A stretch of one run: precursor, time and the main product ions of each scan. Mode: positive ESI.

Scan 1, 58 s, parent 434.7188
[170.083:100]
[152.055:77]
[189.087:74]
[201.123:72]
[214.129:70]
[427.244:66]
[130.048:64]
[169.100:58]
[362.184:57]
[330.068:56]

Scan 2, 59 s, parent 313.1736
[127.085:100]
[255.141:98]
[249.145:79]
[98.060:69]
[84.082:67]
[110.069:66]
[102.055:66]
[269.137:57]
[129.099:56]
[209.129:46]

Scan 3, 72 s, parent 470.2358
[197.103:100]
[315.167:75]
[362.189:72]
[455.233:69]
[169.098:68]
[427.239:55]
[187.111:51]
[456.240:51]
[84.082:47]
[152.056:46]

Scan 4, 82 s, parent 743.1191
[622.024:100]
[623.038:38]
[105.070:27]
[122.094:13]
[531.782:5]
[85.028:5]
[498.193:5]
[381.011:4]
[84.080:4]
[471.070:4]

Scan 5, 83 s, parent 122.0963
[105.070:100]
[103.053:64]
[77.038:56]
[79.054:23]
[105.043:16]
[106.073:13]
[78.043:12]
[104.056:10]
[102.049:9]
[95.048:7]

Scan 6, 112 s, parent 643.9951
[142.065:100]
[512.886:94]
[602.019:92]
[176.031:84]
[244.133:81]
[503.156:78]
[84.082:77]
[292.136:73]
[498.567:73]
[86.060:72]

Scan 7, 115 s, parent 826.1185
[622.031:100]
[188.070:44]
[623.033:21]
[205.096:11]
[624.032:4]
[189.076:3]
[539.997:3]
[146.060:3]
[206.098:3]
[557.087:3]

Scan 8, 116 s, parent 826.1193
[622.029:100]
[188.071:49]
[623.033:15]
[205.097:10]
[206.101:4]
[147.062:3]
[477.985:3]
[370.874:3]
[156.081:3]
[700.358:3]

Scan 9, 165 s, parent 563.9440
[188.071:100]
[183.147:58]
[159.092:42]
[86.098:38]
[129.102:36]
[189.073:34]
[211.144:34]
[115.084:34]
[320.184:29]
[205.103:27]

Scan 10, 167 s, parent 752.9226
[215.138:100]
[344.187:62]
[653.366:55]
[340.165:52]
[654.363:33]
[227.106:32]
[120.079:25]
[316.178:23]
[453.245:23]
[636.352:22]

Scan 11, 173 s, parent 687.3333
[229.155:100]
[667.160:44]
[217.082:29]
[183.147:22]
[534.218:19]
[440.255:16]
[212.103:16]
[646.955:14]
[685.160:12]
[441.259:12]

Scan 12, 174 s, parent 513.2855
[245.115:100]
[455.269:36]
[342.184:28]
[199.149:23]
[171.153:23]
[246.116:22]
[358.214:20]
[427.267:19]
[472.305:18]
[86.096:18]

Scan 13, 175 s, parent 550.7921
[230.113:100]
[337.223:44]
[365.217:38]
[235.145:30]
[86.098:29]
[231.121:25]
[213.092:16]
[548.270:15]
[519.315:15]
[323.192:14]

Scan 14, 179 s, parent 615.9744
[120.081:100]
[584.977:69]
[540.015:56]
[86.097:46]
[483.216:46]
[337.073:44]
[572.922:44]
[426.191:43]
[517.751:41]
[528.264:40]

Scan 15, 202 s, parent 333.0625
[333.063:100]
[130.063:16]
[193.994:15]
[248.097:13]
[285.119:12]
[325.969:11]
[174.039:11]
[279.884:11]
[255.216:10]
[240.096:10]

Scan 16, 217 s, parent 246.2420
[246.240:100]
[88.074:53]
[228.047:45]
[106.087:37]
[228.229:24]
[132.929:16]
[184.074:14]
[124.082:13]
[186.118:12]
[102.090:12]

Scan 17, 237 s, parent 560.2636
[560.262:100]
[506.227:7]
[557.255:7]
[555.255:5]
[554.246:4]
[337.244:4]
[522.233:4]
[362.821:3]
[558.243:3]
[356.941:3]

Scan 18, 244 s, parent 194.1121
[135.043:100]
[107.048:92]
[194.115:20]
[107.084:13]
[77.037:12]
[83.085:12]
[108.049:12]
[118.057:10]
[110.050:9]
[125.095:9]

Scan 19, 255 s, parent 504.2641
[504.261:100]
[486.249:19]
[300.164:7]
[468.244:6]
[398.865:6]
[321.162:6]
[442.741:6]
[487.268:6]
[482.282:6]
[326.206:5]

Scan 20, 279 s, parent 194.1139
[135.044:100]
[107.049:58]
[136.048:9]
[133.069:9]
[123.123:8]
[178.971:8]
[143.088:8]
[167.030:7]
[121.030:7]
[91.053:6]

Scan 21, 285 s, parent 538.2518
[538.248:100]
[502.234:19]
[128.953:14]
[362.918:14]
[261.099:13]
[256.971:12]
[296.899:11]
[339.201:10]
[202.895:10]
[432.061:10]

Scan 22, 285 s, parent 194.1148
[135.044:100]
[107.048:92]
[194.116:37]
[136.049:13]
[154.107:13]
[165.060:10]
[192.130:9]
[173.025:9]
[113.940:8]
[156.889:8]

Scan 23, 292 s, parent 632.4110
[355.263:100]
[356.266:29]
[465.252:27]
[373.272:21]
[447.241:15]
[431.276:14]
[483.266:8]
[466.255:7]
[374.276:7]
[448.245:6]

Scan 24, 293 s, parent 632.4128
[355.263:100]
[465.252:35]
[356.267:28]
[373.273:22]
[431.277:17]
[447.241:14]
[466.257:7]
[483.260:5]
[448.244:5]
[374.280:5]

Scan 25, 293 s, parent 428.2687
[355.263:100]
[356.266:24]
[245.154:6]
[373.274:5]
[159.118:5]
[147.117:4]
[411.219:4]
[337.252:4]
[213.165:4]
[357.269:4]

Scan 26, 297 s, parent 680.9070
[355.264:100]
[447.242:33]
[356.268:21]
[465.254:20]
[337.254:15]
[374.270:14]
[273.116:11]
[448.247:10]
[373.257:10]
[466.252:9]

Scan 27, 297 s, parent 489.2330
[465.253:100]
[447.248:76]
[431.281:63]
[453.260:37]
[429.230:36]
[80.948:33]
[227.143:31]
[456.246:30]
[355.263:28]
[483.269:28]

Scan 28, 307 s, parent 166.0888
[84.960:100]
[107.059:12]
[124.090:12]
[125.094:12]
[149.071:12]
[132.067:11]
[120.078:10]
[119.955:8]
[103.052:5]

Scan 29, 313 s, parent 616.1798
[616.182:100]
[557.165:89]
[455.988:79]
[540.005:66]
[388.896:65]
[558.023:63]
[475.989:57]
[247.933:51]
[413.973:50]
[481.020:50]

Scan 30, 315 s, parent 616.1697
[540.011:100]
[128.958:80]
[355.058:65]
[506.327:64]
[279.996:61]
[475.992:61]
[392.879:60]
[180.898:58]
[103.057:52]
[358.848:52]

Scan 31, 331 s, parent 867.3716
[453.169:100]
[454.172:28]
[455.168:12]
[363.178:7]
[755.164:7]
[294.956:6]
[86.097:6]
[324.231:6]
[163.061:6]
[232.902:6]

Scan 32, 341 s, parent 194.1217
[135.044:100]
[107.050:96]
[107.927:12]
[147.032:11]
[118.942:10]
[137.104:9]
[153.099:9]
[105.957:9]
[127.953:8]
[169.967:8]

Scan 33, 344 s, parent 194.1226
[135.043:100]
[107.048:32]
[136.050:9]
[107.095:9]
[140.949:8]
[147.057:6]
[119.085:6]
[149.076:4]
[136.097:4]
[109.992:4]

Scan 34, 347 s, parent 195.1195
[135.044:100]
[107.049:51]
[108.051:13]
[136.045:9]
[190.976:8]
[136.084:7]
[154.062:6]
[93.899:5]

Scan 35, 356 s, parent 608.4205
[357.278:100]
[358.282:33]
[449.258:30]
[431.250:14]
[467.270:12]
[403.269:7]
[450.264:6]
[403.772:6]
[247.171:5]
[432.255:5]

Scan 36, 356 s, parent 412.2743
[357.280:100]
[358.284:19]
[107.086:10]
[135.118:10]
[247.169:9]
[149.131:8]
[161.134:8]
[147.118:7]
[181.120:7]
[261.182:6]

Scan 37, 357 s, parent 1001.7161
[608.418:100]
[608.920:80]
[609.423:30]
[357.281:15]
[609.925:9]
[823.538:7]
[824.547:5]
[610.420:5]
[599.407:4]
[358.282:4]

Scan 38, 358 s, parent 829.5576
[437.263:100]
[437.193:47]
[829.557:40]
[438.266:31]
[415.283:30]
[438.197:23]
[184.073:13]
[416.285:9]
[439.194:8]
[757.520:7]

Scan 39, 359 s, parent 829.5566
[437.264:100]
[437.197:33]
[438.267:27]
[184.074:14]
[415.279:13]
[438.197:11]
[829.556:6]
[433.288:4]
[357.278:4]
[416.289:4]

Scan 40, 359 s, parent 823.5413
[823.534:100]
[449.259:39]
[437.263:37]
[467.266:37]
[431.246:30]
[415.288:15]
[432.247:15]
[600.880:14]
[450.256:14]
[627.391:13]

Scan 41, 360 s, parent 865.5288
[473.241:100]
[475.240:41]
[437.261:26]
[474.244:14]
[80.948:12]
[476.237:9]
[431.240:8]
[438.253:8]
[439.282:7]
[823.538:7]

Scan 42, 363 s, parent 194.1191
[135.043:100]
[107.048:48]
[136.047:21]
[137.051:7]
[108.051:6]
[77.040:6]
[135.118:6]
[151.038:5]
[108.964:5]
[192.068:5]

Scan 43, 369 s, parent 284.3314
[284.334:100]
[269.193:13]
[148.085:12]
[152.063:11]
[170.104:11]
[232.122:9]
[111.081:9]
[204.910:9]
[261.072:9]
[81.068:8]

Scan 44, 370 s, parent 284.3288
[240.279:100]
[203.065:94]
[128.143:77]
[149.139:71]
[183.026:61]
[126.037:58]
[102.946:56]
[244.094:55]
[243.129:53]
[177.025:50]

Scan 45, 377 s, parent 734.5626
[184.072:100]
[585.361:17]
[732.437:12]
[264.929:12]
[273.130:12]
[168.071:11]
[262.922:10]
[348.874:10]
[369.203:10]
[326.918:9]

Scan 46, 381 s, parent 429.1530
[311.295:100]
[90.977:31]
[158.964:15]
[226.947:14]
[162.098:13]
[80.946:10]
[404.172:9]
[328.160:9]
[414.185:9]
[101.058:9]

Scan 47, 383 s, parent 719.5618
[184.073:100]
[242.939:33]
[577.518:22]
[378.913:11]
[578.536:9]
[379.855:8]
[128.949:8]
[595.041:7]
[158.958:7]
[200.958:7]

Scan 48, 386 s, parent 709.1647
[184.073:100]
[185.079:26]
[707.172:22]
[709.164:17]
[186.080:10]
[707.434:5]
[124.997:4]
[322.271:4]
[87.101:4]
[307.934:4]

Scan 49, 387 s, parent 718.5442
[184.074:100]
[577.522:28]
[200.952:12]
[185.078:8]
[226.951:7]
[462.244:7]
[575.506:6]
[578.529:6]
[85.069:6]
[149.016:5]

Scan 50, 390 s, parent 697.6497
[184.072:100]
[360.323:68]
[361.332:31]
[226.953:22]
[283.121:14]
[125.007:11]
[485.227:10]
[86.095:9]
[694.996:9]
[104.106:9]

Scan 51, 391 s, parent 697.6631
[184.074:100]
[360.324:59]
[361.327:14]
[226.949:11]
[123.116:10]
[549.008:9]
[146.983:8]
[225.045:8]
[150.045:7]
[355.065:7]

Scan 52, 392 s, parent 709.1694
[184.072:100]
[707.169:44]
[185.075:32]
[709.161:31]
[186.079:18]
[124.999:6]
[158.967:6]
[336.925:5]
[437.192:5]
[134.022:5]

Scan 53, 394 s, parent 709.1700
[184.073:100]
[707.175:39]
[185.074:19]
[709.170:18]
[186.076:6]
[124.999:6]
[437.261:4]
[310.900:3]
[319.188:3]
[86.097:3]

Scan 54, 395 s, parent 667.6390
[264.267:100]
[252.267:26]
[265.270:20]
[282.276:9]
[355.065:9]
[473.345:9]
[361.024:8]
[632.650:8]
[128.950:7]
[283.286:7]

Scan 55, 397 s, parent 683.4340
[683.439:100]
[680.461:15]
[128.955:10]
[147.995:9]
[225.040:9]
[409.272:9]
[185.889:9]
[343.424:9]
[411.105:9]
[116.067:8]

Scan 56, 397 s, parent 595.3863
[595.379:100]
[252.873:29]
[184.891:18]
[311.297:18]
[320.866:14]
[580.342:12]
[591.428:12]
[174.997:11]
[235.214:11]
[558.027:11]

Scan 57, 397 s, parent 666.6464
[264.269:100]
[252.268:20]
[265.274:18]
[282.278:17]
[158.963:7]
[630.616:7]
[618.615:7]
[627.226:5]
[281.053:5]
[149.128:4]

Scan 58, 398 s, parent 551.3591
[551.357:100]
[167.069:13]
[548.492:13]
[179.103:12]
[495.322:11]
[438.299:11]
[547.858:11]
[209.116:10]
[321.164:10]
[81.018:10]

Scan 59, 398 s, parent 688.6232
[688.617:100]
[184.071:37]
[226.953:19]
[341.026:19]
[109.104:17]
[507.139:16]
[513.362:14]
[183.161:14]
[538.202:14]
[352.893:13]

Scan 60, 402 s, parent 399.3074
[399.306:100]
[184.079:16]
[90.979:12]
[383.305:12]
[264.266:12]
[278.168:11]
[217.081:10]
[174.014:9]
[254.245:9]
[128.956:9]

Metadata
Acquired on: maXis
Study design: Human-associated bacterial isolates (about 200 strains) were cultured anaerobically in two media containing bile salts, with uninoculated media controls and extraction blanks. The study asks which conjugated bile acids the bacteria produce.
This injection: extract: methanol; strain: Fusobacterium nucleatum CTI_03; time: 72 h anaerobic incubation; medium: fecal culture medium with bile salts; method: polar C18 reverse phase, positive ESI, maXis Q-ToF; run type: medium control
Title: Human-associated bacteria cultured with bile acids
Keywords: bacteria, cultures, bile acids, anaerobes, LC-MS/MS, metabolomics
